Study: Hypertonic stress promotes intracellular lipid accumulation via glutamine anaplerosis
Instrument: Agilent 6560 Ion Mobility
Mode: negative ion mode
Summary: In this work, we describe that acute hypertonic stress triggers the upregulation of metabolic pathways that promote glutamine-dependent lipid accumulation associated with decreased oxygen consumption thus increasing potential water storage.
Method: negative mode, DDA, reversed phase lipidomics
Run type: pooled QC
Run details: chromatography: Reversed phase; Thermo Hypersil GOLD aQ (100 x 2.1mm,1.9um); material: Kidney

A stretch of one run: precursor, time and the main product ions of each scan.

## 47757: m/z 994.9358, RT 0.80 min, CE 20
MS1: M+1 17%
mass = [197.1317,352.9950,369.0321,389.0089,431.7718,581.3145,616.9903,666.0482,716.3987,732.0510,807.0109,835.0046,867.0532,930.9399,931.9446,975.0986,982.8885,991.5436]
I = [5,19,8,8,4,6,8,10,6,7,8,23,8,100,6,5,13,6]

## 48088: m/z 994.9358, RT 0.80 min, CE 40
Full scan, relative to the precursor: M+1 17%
mass = [248.9927,263.0492,284.9939,305.0046,399.2809,482.0118,486.9680,512.9797,536.0287,593.0089,643.1222,644.9935,685.9936,711.0413,762.9517,771.1612,907.2542,930.9437]
I = [38,31,29,28,33,28,18,51,24,28,74,38,24,18,55,32,20,100]

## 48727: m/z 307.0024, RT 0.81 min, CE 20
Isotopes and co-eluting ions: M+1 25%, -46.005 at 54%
mass = [114.1357,120.9881,142.9769,157.0099,170.9885,179.0047,198.8783,207.9068,211.2084,212.8588,216.9867,218.9870,222.1233,236.9989,247.1006,262.9331,284.7982,300.0585]
I = [7,76,16,42,81,9,8,8,9,13,28,100,19,82,12,7,8,9]

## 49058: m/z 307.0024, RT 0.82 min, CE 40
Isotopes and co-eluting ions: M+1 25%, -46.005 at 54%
mass = [124.1521,125.1652,152.9564,156.8766,166.2114,182.0140,182.0786,200.1337,206.8554,220.9848,221.7503,236.0865,243.9410,254.7774,265.3062,270.9767,271.9790,282.9646]
I = [29,24,19,18,18,25,25,18,20,23,25,17,18,28,23,100,27,33]

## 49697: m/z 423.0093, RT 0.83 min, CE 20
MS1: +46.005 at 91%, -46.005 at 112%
mass = [119.0618,131.0278,146.9832,174.9945,197.1539,201.0005,250.9920,252.9836,259.0079,266.9908,271.2169,274.0367,278.9862,294.0785,301.2528,311.0121,314.9849,404.9795]
I = [21,17,28,15,16,52,35,31,49,14,10,69,100,21,16,23,28,30]

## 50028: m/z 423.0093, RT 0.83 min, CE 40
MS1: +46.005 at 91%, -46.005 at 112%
mass = [124.0822,130.9403,137.1591,142.0389,162.0776,186.7859,199.8404,220.1328,228.2021,228.9813,262.0938,277.2853,284.2231,287.7216,353.3735,368.9458,379.7817,411.8428]
I = [89,15,10,22,12,12,9,10,18,100,9,11,54,10,13,10,12,9]

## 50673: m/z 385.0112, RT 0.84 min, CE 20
mass = [149.1702,203.2262,212.0075,215.1016,225.0036,227.1684,254.0126,260.9763,270.8964,270.9728,271.0028,276.9953,294.1857,297.8059,299.0175,304.9865,318.0752,380.6786]
I = [17,7,26,5,7,92,6,100,5,83,14,18,5,5,5,87,18,5]

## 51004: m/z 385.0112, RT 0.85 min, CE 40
mass = [111.9879,147.8913,170.1942,176.0309,186.8144,211.0670,211.1261,216.9876,220.7729,228.9912,252.1376,263.3166,277.3140,349.7621,354.1974,361.3690,361.4051,375.9372]
I = [6,59,7,6,8,38,6,18,6,44,5,5,97,13,6,100,12,5]

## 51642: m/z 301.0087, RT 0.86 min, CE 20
mass = [104.9892,120.0302,129.8961,131.1632,148.1105,158.8204,164.9974,186.1260,194.1072,197.9594,204.2590,233.0018,240.9866,260.9949,262.3191,265.0713,294.1974,298.2965]
I = [49,7,7,6,14,5,100,5,6,27,8,55,78,44,5,5,6,6]

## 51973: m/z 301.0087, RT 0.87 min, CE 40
mass = [108.9899,124.1366,124.8620,131.8569,135.1388,139.8184,145.1677,154.9917,179.8710,181.9942,211.2033,218.1821,221.8591,232.7343,266.9340,280.7174,283.0281,292.0605]
I = [100,6,6,6,26,5,5,96,7,12,9,8,8,16,6,8,7,10]

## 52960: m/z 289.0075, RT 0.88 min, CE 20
mass = [116.1200,147.9077,169.8233,183.9882,184.9993,205.0593,209.2173,224.8508,228.9838,229.2262,238.8096,241.0719,243.0675,248.9986,264.2935,277.8700,281.8136,287.0909]
I = [7,15,6,5,41,7,9,6,100,7,6,5,6,47,9,7,8,5]

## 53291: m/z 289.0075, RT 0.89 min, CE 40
mass = [110.0062,116.1015,154.8972,167.1824,176.8806,186.0928,188.9974,200.9231,211.1882,224.2268,225.2588,228.1641,242.8074,261.8687,264.7176,267.7697,279.0423,282.9178]
I = [100,5,6,8,10,5,91,6,6,9,8,8,10,5,6,6,8,8]

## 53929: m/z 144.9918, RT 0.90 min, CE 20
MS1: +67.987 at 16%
mass = [106.9322,109.8459,110.0373,114.9245,119.8550,123.1469,126.0458,130.8806,131.0876,134.8924,135.1428]
I = [100,24,37,48,71,47,38,53,28,53,85]

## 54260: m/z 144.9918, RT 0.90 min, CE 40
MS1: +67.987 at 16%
mass = [108.1001,112.9350,129.8486,130.0225,132.8769,135.1469,139.1213]
I = [22,52,42,87,30,100,27]

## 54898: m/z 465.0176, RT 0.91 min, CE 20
mass = [209.0024,228.9875,230.9510,262.9884,271.0396,281.0029,294.9768,300.9825,320.9670,320.9955,340.9947,341.3218,367.0303,376.9778,403.2539,446.9669,447.3096,460.6803]
I = [16,45,100,41,43,16,58,76,20,42,41,21,36,44,29,46,41,72]

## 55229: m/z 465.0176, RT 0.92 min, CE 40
mass = [161.8492,164.2063,169.0260,238.9332,252.9875,253.0177,253.1046,272.9917,275.9100,318.1930,341.0136,345.7812,364.9711,383.2136,388.7856,389.9449,398.7128,422.0155]
I = [6,6,9,6,70,9,11,100,48,6,12,6,44,6,8,5,12,5]

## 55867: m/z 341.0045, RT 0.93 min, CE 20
mass = [125.9443,161.9642,170.0944,179.0513,186.9916,189.0168,210.9806,218.0901,227.2680,244.2072,245.0012,255.7941,257.1639,280.9796,288.7959,301.0952,309.7781,329.0881]
I = [21,5,6,5,29,11,70,15,100,5,17,44,6,6,5,5,54,11]

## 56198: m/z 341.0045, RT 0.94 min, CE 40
mass = [104.9176,113.0943,118.9950,138.9988,173.0179,176.9824,181.1041,183.2062,201.9888,204.2187,227.2303,228.0748,263.3110,302.3453,305.3391,314.2856,315.1491,320.8840]
I = [11,12,77,100,6,6,9,21,84,12,22,7,7,6,6,6,6,6]

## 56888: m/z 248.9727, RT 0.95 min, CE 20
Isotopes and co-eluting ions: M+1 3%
mass = [156.1977,229.8530,230.9718,239.9285,248.9710]
I = [2,2,3,4,100]

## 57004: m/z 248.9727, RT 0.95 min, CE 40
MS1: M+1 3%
mass = [165.8857,187.8613,210.2545,212.2556,222.8129]
I = [44,56,100,50,31]

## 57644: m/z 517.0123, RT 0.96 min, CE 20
mass = [216.9884,221.0041,228.9896,244.9914,260.0044,302.9886,308.9832,326.8353,332.9951,370.9854,378.9797,395.2574,412.9992,426.1740,453.0357,457.0150,490.8846,513.9012]
I = [35,52,59,71,62,59,38,24,60,74,54,48,37,27,100,69,42,57]

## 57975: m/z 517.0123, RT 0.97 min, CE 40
mass = [109.0678,130.9925,147.0042,175.1190,210.9970,221.2606,222.9849,274.9948,279.0772,281.0153,293.9949,303.9964,314.9834,322.9736,324.9828,330.9781,433.0513,493.4134]
I = [46,54,25,47,34,18,46,100,23,56,40,55,85,55,31,45,16,93]

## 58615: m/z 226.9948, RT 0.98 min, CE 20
mass = [105.1279,120.9920,121.8770,127.9898,130.8768,139.8554,140.1557,143.8846,159.9308,163.9035,171.0616,177.8530,201.1299,206.8854,214.0474,215.9284,217.7818,222.8441]
I = [43,58,62,34,67,67,67,34,38,38,43,39,35,59,100,43,38,67]

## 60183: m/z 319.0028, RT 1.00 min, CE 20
mass = [130.9922,145.0295,154.9900,159.8253,170.9798,182.9861,193.0085,194.0592,195.9376,214.9918,215.0496,219.9897,251.2165,260.0322,265.2892,267.9745,294.8254,313.8235]
I = [85,13,91,9,100,71,95,8,8,81,7,42,11,12,9,7,23,7]

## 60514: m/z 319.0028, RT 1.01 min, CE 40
mass = [117.8425,128.9946,132.9890,138.9482,140.0446,141.8442,148.1317,164.9981,166.8544,185.9221,191.9625,197.7913,202.9969,233.9242,236.0400,241.1633,273.1499,284.0182]
I = [5,82,100,18,11,14,6,64,10,8,6,12,48,13,6,6,8,6]

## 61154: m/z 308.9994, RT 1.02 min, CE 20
mass = [122.1074,127.0401,134.9933,137.9959,144.9291,192.9896,199.0254,204.9794,212.0733,215.9590,220.8142,223.0227,231.0299,234.7758,240.9809,266.8486,273.2214,290.9691]
I = [5,88,5,9,5,64,6,43,6,7,5,5,6,7,90,5,30,100]

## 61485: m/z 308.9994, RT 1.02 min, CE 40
mass = [100.0608,112.0431,152.9938,153.0336,162.0261,162.0571,168.0691,176.9593,187.9852,225.1179,226.2565,227.8330,235.1622,240.9881,279.0888,286.8641,292.1229,307.3654]
I = [12,10,100,8,6,10,17,6,8,8,12,6,7,90,6,14,5,8]

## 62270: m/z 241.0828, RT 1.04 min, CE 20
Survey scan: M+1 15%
mass = [120.0208,120.0531,132.0048,147.9963,150.9718,152.9908,159.7997,176.9182,190.1251,192.8644,193.2363,194.9085,194.9268,200.0813,210.8750,228.0696,228.9882,230.1482]
I = [9,24,7,16,9,67,8,12,14,47,17,100,20,7,9,38,11,23]

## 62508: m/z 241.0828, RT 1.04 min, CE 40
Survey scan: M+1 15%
mass = [103.1199,107.9340,108.9762,137.8848,145.8678,152.9962,172.1155,172.8533,188.0138,218.7680,224.0498,231.2043,233.7464]
I = [4,9,5,4,73,100,6,7,17,7,5,4,5]

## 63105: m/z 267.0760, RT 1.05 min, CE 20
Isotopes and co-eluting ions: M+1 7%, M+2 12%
mass = [108.0171,134.0190,134.9213,135.0301,151.0452,218.9820,222.0035]
I = [11,7,2,100,6,5,8]

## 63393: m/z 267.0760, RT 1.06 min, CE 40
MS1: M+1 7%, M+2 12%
mass = [108.0208,135.0309,135.0766,203.8313,206.1210,210.2425,257.9062]
I = [98,100,3,3,3,3,2]

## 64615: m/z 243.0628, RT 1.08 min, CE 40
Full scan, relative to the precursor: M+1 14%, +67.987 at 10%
mass = [104.3770,118.9005,120.2665,127.4942,145.6616,173.3748,175.2798,194.7131,198.4078,206.7104,219.0660,235.5750]
I = [24,43,81,29,31,48,62,33,90,29,29,100]

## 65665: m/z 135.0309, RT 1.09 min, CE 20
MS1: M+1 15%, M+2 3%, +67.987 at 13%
mass = [104.4126,106.0251,107.0509,109.3909,123.3515,125.4532,135.0332]
I = [4,100,30,4,5,2,95]

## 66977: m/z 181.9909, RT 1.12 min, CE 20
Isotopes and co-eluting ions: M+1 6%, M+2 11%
mass = [104.9746,114.9021,116.1352,161.9725,181.9917]
I = [3,3,5,4,100]

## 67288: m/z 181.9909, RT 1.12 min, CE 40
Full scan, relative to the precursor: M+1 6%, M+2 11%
mass = [125.0758,130.9881,164.0549,170.1807,173.1048,175.1418,178.8792]
I = [67,40,100,40,47,67,93]

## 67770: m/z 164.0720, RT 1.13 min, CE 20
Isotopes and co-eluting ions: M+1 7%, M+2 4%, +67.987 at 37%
mass = [101.2389,107.5010,111.4991,117.5784,122.9849,123.5755,128.3829,129.6901,159.0446]
I = [76,48,94,47,75,66,56,84,100]

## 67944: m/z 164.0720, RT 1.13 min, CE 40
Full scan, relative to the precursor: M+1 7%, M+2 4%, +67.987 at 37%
mass = [100.9321,109.0457,118.9357,123.0042,129.8387,140.8976,142.1714]
I = [58,100,75,100,47,83,66]

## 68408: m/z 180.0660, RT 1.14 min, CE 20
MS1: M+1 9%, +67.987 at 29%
mass = [119.0988,120.9499,124.9786,127.1646]
I = [88,59,100,49]

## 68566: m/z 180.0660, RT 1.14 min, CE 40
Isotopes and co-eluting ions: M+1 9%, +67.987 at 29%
mass = [112.3142,115.5515,117.0347,143.3388,155.3865,166.7331]
I = [7,11,100,7,7,12]

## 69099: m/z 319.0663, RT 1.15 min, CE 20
mass = [102.1056,111.0191,135.0324,156.9347,160.1761,161.0297,161.0466,187.9471,191.8804,198.0114,213.2241,237.7742,239.0676,251.0786,291.9777,294.8000,304.2333,308.1596]
I = [6,43,100,5,33,68,47,5,4,10,4,9,5,83,29,13,7,5]

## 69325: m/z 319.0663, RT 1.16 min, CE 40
mass = [105.8778,108.0193,118.8561,128.9950,135.0270,136.0345,171.9540,183.8751,191.0003,195.2520,224.1166,238.8419,241.8981,244.1801,262.7247,279.3211,297.9303,311.0826]
I = [12,34,11,100,92,32,18,6,9,5,4,5,5,20,18,5,5,6]

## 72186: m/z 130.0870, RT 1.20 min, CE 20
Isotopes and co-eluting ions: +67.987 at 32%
mass = [100.2661,109.7946,113.6385,128.5169]
I = [28,10,13,100]

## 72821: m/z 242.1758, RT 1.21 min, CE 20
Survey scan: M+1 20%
mass = [122.0767,144.1732,155.0011,157.2034,181.1602,225.1441,225.7495,231.2729]
I = [7,6,14,11,47,100,39,9]

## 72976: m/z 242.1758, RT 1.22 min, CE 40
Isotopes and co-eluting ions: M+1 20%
mass = [117.9972,119.0912,129.9635,145.1510,157.8667,175.0757,181.8112,207.8938]
I = [53,14,28,17,23,100,22,28]

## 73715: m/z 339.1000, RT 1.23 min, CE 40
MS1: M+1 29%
mass = [108.1002,115.0363,132.0166,134.1182,145.1668,166.0425,209.0664,210.0932,238.0370,240.9830,252.8446,258.7947,266.9624,267.1044,281.8428,305.9408,310.1328,333.9214]
I = [35,47,65,47,37,100,53,47,41,67,47,65,71,94,35,71,41,35]

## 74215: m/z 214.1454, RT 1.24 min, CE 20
mass = [108.9949,120.9882,121.1592,126.8825,134.0056,141.9809,146.0340,153.0121,156.1806,166.1265,188.8163,196.1340,203.0478]
I = [9,13,7,4,74,7,4,8,4,6,4,100,7]

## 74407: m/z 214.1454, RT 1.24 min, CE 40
mass = [105.9100,141.8311,145.1758,208.9056]
I = [100,53,60,50]

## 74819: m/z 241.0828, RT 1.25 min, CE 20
mass = [134.9368,155.0747,168.8635,169.0397,169.1686]
I = [9,15,100,16,72]

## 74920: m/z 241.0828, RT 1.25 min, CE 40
mass = [105.0562,146.8523,181.2164,198.9077,220.9113,229.9584]
I = [17,11,9,13,100,22]

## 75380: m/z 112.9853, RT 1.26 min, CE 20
mass = [103.5971,103.6183]
I = [100,91]

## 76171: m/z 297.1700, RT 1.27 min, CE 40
mass = [101.1173,109.0288,109.0710,111.0369,116.9046,131.1683,135.0273,153.1583,163.8531,177.0896,183.0156,183.0697,232.1516,265.8585,285.7846]
I = [4,84,4,6,4,12,64,3,5,46,100,3,42,4,8]

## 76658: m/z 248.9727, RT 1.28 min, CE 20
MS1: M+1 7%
mass = [123.8888,150.8779,164.8530,192.1167,205.0343,210.0075,219.9317,228.9930,229.0472,229.1946,248.9719]
I = [2,2,2,2,7,5,4,77,4,3,100]

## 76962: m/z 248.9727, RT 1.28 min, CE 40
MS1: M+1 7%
mass = [106.0323,108.0149,122.0306,134.9492,138.8827,140.9986,163.0988,164.8976,212.7573]
I = [3,49,4,32,4,100,2,7,5]

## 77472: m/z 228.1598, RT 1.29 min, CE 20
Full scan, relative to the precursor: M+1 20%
mass = [104.9141,110.0172,115.0212,152.1703,185.0839,188.9732,195.2274,198.8096,202.2213,211.1318,218.7988,221.1760]
I = [12,4,100,8,11,13,21,4,7,95,7,7]

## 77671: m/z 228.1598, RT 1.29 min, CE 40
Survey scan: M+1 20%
mass = [124.1443,126.0249,143.1058,159.9440,166.7959,178.0524,180.2302,188.1022,190.9361,198.2120,220.8969,225.9272]
I = [57,36,57,43,89,79,43,43,36,43,43,100]

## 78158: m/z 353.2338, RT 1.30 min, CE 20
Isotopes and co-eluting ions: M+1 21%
mass = [109.0663,137.0947,145.0076,147.1097,147.1261,170.0808,171.1034,175.1525,189.1263,191.8331,193.1250,205.0093,217.1993,219.1805,229.1968,273.2202,309.1992,310.2614]
I = [43,39,30,31,11,22,68,84,36,30,11,22,100,50,62,23,25,10]

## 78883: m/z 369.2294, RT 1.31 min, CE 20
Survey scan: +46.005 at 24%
mass = [100.9216,102.8729,125.0983,129.8842,141.0898,145.0491,157.0030,157.0247,165.0893,195.0967,195.1725,205.2288,281.8369,307.0851,307.3203,324.7820,344.2442,351.2918]
I = [7,7,86,9,96,28,22,9,93,100,7,7,10,6,14,19,15,24]

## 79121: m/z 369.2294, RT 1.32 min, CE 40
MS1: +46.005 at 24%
mass = [103.0382,106.9320,119.0495,135.0585,139.1119,139.1368,220.1328,224.8363,224.8728,227.0155,249.8463,254.3064,257.2031,267.0670,279.2905,283.6902,346.2267,360.1120]
I = [96,7,30,100,100,8,18,6,5,27,9,5,17,94,8,8,5,7]

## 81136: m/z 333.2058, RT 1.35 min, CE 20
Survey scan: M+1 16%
mass = [108.9926,109.0312,113.0965,119.0326,119.0507,127.9893,141.1295,161.0628,161.0954,175.1098,189.1285,207.0989,213.1288,239.7939,271.1970,287.1578,298.7470,318.0628]
I = [60,5,95,100,64,5,60,17,35,81,82,62,19,27,60,36,8,6]

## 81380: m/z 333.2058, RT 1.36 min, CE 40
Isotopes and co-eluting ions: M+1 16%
mass = [106.9645,135.0827,157.9322,173.0271,178.9908,205.1986,214.2000,216.2606,216.9868,217.1973,225.1492,225.8544,228.9910,240.9096,246.2890,258.7611,264.1636,326.3126]
I = [11,100,4,5,17,5,4,10,47,5,4,24,16,5,4,4,5,6]

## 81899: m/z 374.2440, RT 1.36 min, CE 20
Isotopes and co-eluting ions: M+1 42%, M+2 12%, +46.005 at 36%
mass = [105.0178,125.0991,126.9242,180.0299,204.2013,231.0084,261.2053,282.9856,290.9030,309.0378,320.8778,326.0054,333.1931,354.9763,358.6740,367.0316,372.6564,374.2443]
I = [13,16,3,1,1,13,1,17,5,5,3,13,19,6,2,1,2,100]

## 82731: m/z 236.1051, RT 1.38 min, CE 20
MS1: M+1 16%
mass = [116.1571,117.0738,121.1527,125.9560,148.0259,148.0471,148.8729,174.1982,180.9490]
I = [14,43,9,100,19,66,8,7,9]

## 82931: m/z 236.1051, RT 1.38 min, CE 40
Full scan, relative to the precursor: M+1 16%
mass = [101.9125,120.9386,120.9891,121.0571,136.0544,148.0132,173.9475,184.2005,199.0064,200.0419,202.1669,203.1965,210.1789,211.2633]
I = [6,52,5,6,100,10,6,4,9,6,3,4,10,10]

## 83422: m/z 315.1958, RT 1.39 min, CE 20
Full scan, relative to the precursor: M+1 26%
mass = [169.0035,180.0070,180.0352,183.9909,186.8857,189.1979,223.0291,225.1492,244.8215,271.2099,275.3205,279.1759,283.1092,283.1868,289.9965,297.0399,298.3385,299.9131]
I = [11,56,3,50,3,11,38,3,4,35,5,3,100,3,2,16,3,2]

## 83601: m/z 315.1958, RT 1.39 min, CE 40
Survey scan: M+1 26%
mass = [119.9655,138.8827,143.0642,147.8864,149.0048,153.0551,154.9875,155.0920,159.9924,168.9817,208.7593,220.0959,221.1555,264.9845,267.0804,267.1158,283.1070,303.2407]
I = [4,5,5,5,45,83,59,4,38,3,10,37,12,100,36,4,32,23]

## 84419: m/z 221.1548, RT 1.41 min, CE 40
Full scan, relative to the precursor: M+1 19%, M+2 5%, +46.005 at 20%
mass = [104.0860,107.0726,107.9484,121.9269,129.8723,163.0766,194.8005,207.2456,212.2049]
I = [31,47,43,46,27,19,100,19,38]

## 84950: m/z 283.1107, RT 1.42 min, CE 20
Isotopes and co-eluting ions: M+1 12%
mass = [105.0334,116.9953,122.0075,122.9965,142.8605,149.8504,156.8352,161.9863,166.0290,167.0699,216.2402,219.1404,224.8525,232.9999,252.0560,267.0762,268.0841,283.1103]
I = [1,10,1,1,1,1,1,1,1,1,1,6,13,1,11,9,21,100]

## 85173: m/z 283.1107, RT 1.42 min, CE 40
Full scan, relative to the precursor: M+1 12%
mass = [123.0048,251.0501,251.0845,252.0506,266.9789,267.0786]
I = [13,58,10,13,10,100]

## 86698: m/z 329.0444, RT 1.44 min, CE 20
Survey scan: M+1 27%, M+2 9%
mass = [107.0146,144.8705,152.9433,152.9841,164.9134,210.9995,215.1680,215.2393,224.8884,227.0376,231.0109,245.9971,247.0624,249.2154,264.7459,268.9882,289.0384,303.6889]
I = [100,12,3,60,34,71,65,4,4,43,68,26,4,46,8,54,28,6]

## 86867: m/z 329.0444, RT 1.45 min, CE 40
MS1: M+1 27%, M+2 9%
mass = [108.9883,127.0401,130.0339,152.9829,160.9878,163.0073,163.1921,165.1097,181.0138,183.0698,186.8001,208.9910,222.7455,232.8620,252.0990,262.2400,276.9728,303.9494]
I = [44,82,3,100,25,23,10,4,79,3,5,45,13,6,9,6,6,3]

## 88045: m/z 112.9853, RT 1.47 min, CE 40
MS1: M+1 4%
mass = [104.1924]
I = [100]

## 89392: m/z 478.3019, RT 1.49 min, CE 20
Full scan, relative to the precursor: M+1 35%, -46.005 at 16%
mass = [113.0245,114.9767,144.0717,161.0443,229.0051,244.9815,301.1669,315.0020,318.9819,334.0536,337.9854,346.8293,347.2180,374.0327,378.9777,379.0047,418.9926,463.9624]
I = [50,12,54,78,20,67,46,16,100,34,44,13,51,41,80,88,81,14]

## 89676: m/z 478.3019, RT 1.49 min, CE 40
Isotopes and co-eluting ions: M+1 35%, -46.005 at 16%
mass = [129.0693,140.0076,202.2015,211.2639,218.9817,241.0445,253.0077,255.0067,258.0139,278.1892,279.0714,302.9805,328.9828,351.1988,390.9858,393.6887,441.9874,447.0030]
I = [8,28,8,11,78,9,80,100,10,15,11,18,64,30,67,7,10,57]

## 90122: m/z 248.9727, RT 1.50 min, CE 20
mass = [116.9907,153.0766,164.9780,192.7774,248.9720]
I = [19,7,3,2,100]
